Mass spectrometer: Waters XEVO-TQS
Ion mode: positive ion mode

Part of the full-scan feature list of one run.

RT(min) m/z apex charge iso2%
0.13 832.242 2.7e7 - -
0.15 832.946 2.6e7 - -
0.19 240.202 2.7e7 - -
0.29 240.330 2.7e7 - -
0.30 362.666 2.9e7 - -
0.36 535.693 2.6e7 - -
0.40 536.141 2.8e7 - -
0.40 760.235 2.6e7 - -
0.42 831.602 2.6e7 - -
0.42 535.821 2.6e7 - -
0.48 515.850 2.8e7 - -
0.50 240.074 2.8e7 - -
0.51 535.757 2.7e7 - -
0.59 694.692 3.0e7 - -
0.63 831.666 3.1e7 - -
0.63 585.045 3.0e7 - -
0.67 686.371 2.9e7 - -
0.70 409.461 3.3e7 - -
0.72 832.818 2.7e7 - -
0.74 694.884 2.6e7 - -
0.88 536.013 3.0e7 - -
0.88 832.178 2.9e7 - -
0.91 535.949 2.7e7 - -
0.91 240.138 2.7e7 - -
0.91 240.202 2.6e7 - -
0.97 736.553 2.9e7 - -
0.99 832.754 2.6e7 - -
1.03 760.171 2.9e7 - -
1.05 832.626 2.6e7 - -
1.14 694.756 2.8e7 - -
1.16 734.312 3.2e7 - -
1.16 240.330 2.7e7 - -
1.16 737.321 2.5e7 - -
1.16 832.690 2.5e7 - -
1.18 535.885 2.8e7 - -
1.20 694.820 2.8e7 - -
1.24 716.134 2.7e7 - -
1.24 694.884 2.6e7 - -
1.28 240.202 3.3e7 - -
1.28 327.394 2.6e7 - -
1.35 585.109 2.7e7 - -
1.35 686.371 2.6e7 - -
1.37 759.339 3.0e7 - -
1.37 535.949 3.0e7 - -
1.37 833.010 2.7e7 - -
1.37 832.818 2.7e7 - -
1.37 831.602 2.7e7 - -
1.37 831.666 2.6e7 - -
1.39 760.107 3.1e7 - -
1.39 759.595 3.0e7 - -
1.39 716.070 2.9e7 - -
1.39 759.467 2.8e7 - -
1.39 759.403 2.8e7 - -
1.39 832.882 2.8e7 - -
1.39 536.013 2.6e7 - -
1.39 832.178 2.6e7 - -
1.41 832.050 3.0e7 - -
1.41 832.114 2.9e7 - -
1.41 759.275 2.8e7 - -
1.43 712.550 3.1e7 - -
1.43 716.006 2.9e7 - -
1.43 612.313 2.6e7 - -
1.45 760.171 3.0e7 - -
1.47 611.417 3.1e7 - -
1.47 759.531 2.9e7 - -
1.47 609.433 2.8e7 - -
1.52 734.312 2.8e7 - -
1.54 459.775 4.7e7 - -
1.54 457.727 4.3e7 - -
1.54 459.839 3.8e7 - -
1.54 487.749 3.7e7 - -
1.54 515.850 3.6e7 - -
1.56 487.685 4.9e7 - -
1.56 485.764 3.9e7 - -
1.58 362.666 5.0e7 - -
1.58 388.208 4.0e7 - -
1.58 388.464 3.9e7 - -
1.58 388.336 3.9e7 - -
1.58 388.272 3.6e7 - -
1.58 388.016 3.6e7 - -
1.58 388.400 3.5e7 - -
1.58 362.730 3.3e7 - -
1.58 388.144 3.2e7 - -
1.58 387.952 3.1e7 - -
1.60 240.266 5.1e7 - -
1.60 334.692 4.7e7 - -
1.60 240.202 4.6e7 - -
1.60 240.010 4.5e7 - -
1.60 240.394 4.3e7 - -
1.60 240.458 4.0e7 - -
1.60 239.818 3.4e7 - -
1.60 240.522 3.3e7 - -
1.60 388.080 3.3e7 - -
1.60 326.433 3.0e7 - -
1.62 240.330 5.0e7 - -
1.62 240.074 4.9e7 - -
1.62 240.138 4.7e7 - -
1.62 239.946 4.5e7 - -
1.62 239.882 4.2e7 - -
1.62 305.692 3.1e7 - -
1.62 334.756 3.0e7 - -
1.68 585.045 2.5e7 - -
1.71 832.690 2.8e7 - -
1.71 585.237 2.5e7 - -
1.73 760.107 3.5e7 - -
1.73 694.884 3.1e7 - -
1.73 832.818 3.0e7 - -
1.73 612.313 2.9e7 - -
1.73 832.626 2.8e7 - -
1.73 833.842 2.7e7 - -
1.73 833.906 2.6e7 - -
1.73 535.757 2.6e7 - -
1.73 833.970 2.5e7 - -
1.73 833.138 2.5e7 - -
1.73 833.650 2.3e7 - -
1.75 694.628 3.6e7 - -
1.75 712.550 3.5e7 - -
1.75 759.275 3.2e7 - -
1.75 695.012 2.9e7 - -
1.75 832.498 2.8e7 - -
1.75 712.678 2.5e7 - -
1.75 409.525 2.4e7 - -
1.75 686.499 2.4e7 - -
1.75 734.376 2.2e7 - -
1.75 585.109 2.1e7 - -
1.77 831.666 3.0e7 - -
1.77 832.434 2.9e7 - -
1.77 831.538 2.6e7 - -
1.77 757.419 2.4e7 - -
1.77 712.742 2.4e7 - -
1.79 694.820 3.4e7 - -
1.79 759.339 3.3e7 - -
1.79 759.467 3.3e7 - -
1.79 712.614 3.1e7 - -
1.79 686.371 2.9e7 - -
1.79 760.235 2.9e7 - -
1.79 760.171 2.9e7 - -
1.79 831.602 2.8e7 - -
1.79 695.076 2.8e7 - -
1.79 833.202 2.7e7 - -
1.79 536.269 2.6e7 - -
1.81 759.531 3.4e7 - -
1.81 832.370 2.9e7 - -
1.81 760.299 2.5e7 - -
1.83 737.257 4.4e7 - -
1.83 736.553 4.2e7 - -
1.83 737.321 3.9e7 - -
1.83 737.577 3.8e7 - -
1.83 737.385 3.8e7 - -
1.83 737.897 3.6e7 - -
1.83 737.705 3.6e7 - -
1.83 737.961 3.5e7 - -
1.83 737.449 3.4e7 - -
1.83 831.730 3.3e7 - -
1.83 737.833 3.3e7 - -
1.83 738.089 3.2e7 - -
1.83 737.513 3.2e7 - -
1.83 737.641 3.2e7 - -
1.83 738.217 3.2e7 - -
1.83 833.010 3.1e7 - -
1.83 736.488 3.1e7 - -
1.83 833.074 2.8e7 - -
1.83 833.778 2.7e7 - -
1.83 832.562 2.7e7 - -
1.85 737.769 3.6e7 - -
1.85 409.461 3.4e7 - -
1.85 832.242 3.2e7 - -
1.85 738.025 3.1e7 - -
1.85 832.946 3.0e7 - -
1.85 832.882 2.9e7 - -
1.85 832.754 2.9e7 - -
1.85 832.306 2.7e7 - -
1.87 686.435 2.8e7 - -
1.88 716.006 3.2e7 - -
1.90 715.750 3.5e7 - -
1.90 535.885 2.9e7 - -
1.90 536.141 2.8e7 - -
1.92 715.558 3.6e7 - -
1.92 515.850 3.2e7 - -
1.94 715.686 3.5e7 - -
1.96 832.178 3.1e7 - -
1.96 408.693 3.0e7 - -
1.96 585.237 3.0e7 - -
1.96 695.204 2.8e7 - -
1.96 535.757 2.7e7 - -
1.98 487.685 3.4e7 - -
1.98 694.948 3.1e7 - -
1.98 485.764 2.9e7 - -
1.98 459.775 2.8e7 - -
1.98 487.749 2.8e7 - -
1.98 585.365 2.6e7 - -
2.00 714.406 4.0e7 - -
2.02 694.756 3.3e7 - -
2.02 715.942 3.2e7 - -
2.02 585.045 3.1e7 - -
2.02 585.173 2.9e7 - -
2.02 584.981 2.8e7 - -
2.02 535.821 2.6e7 - -
2.04 715.430 4.4e7 - -
2.04 716.134 2.9e7 - -
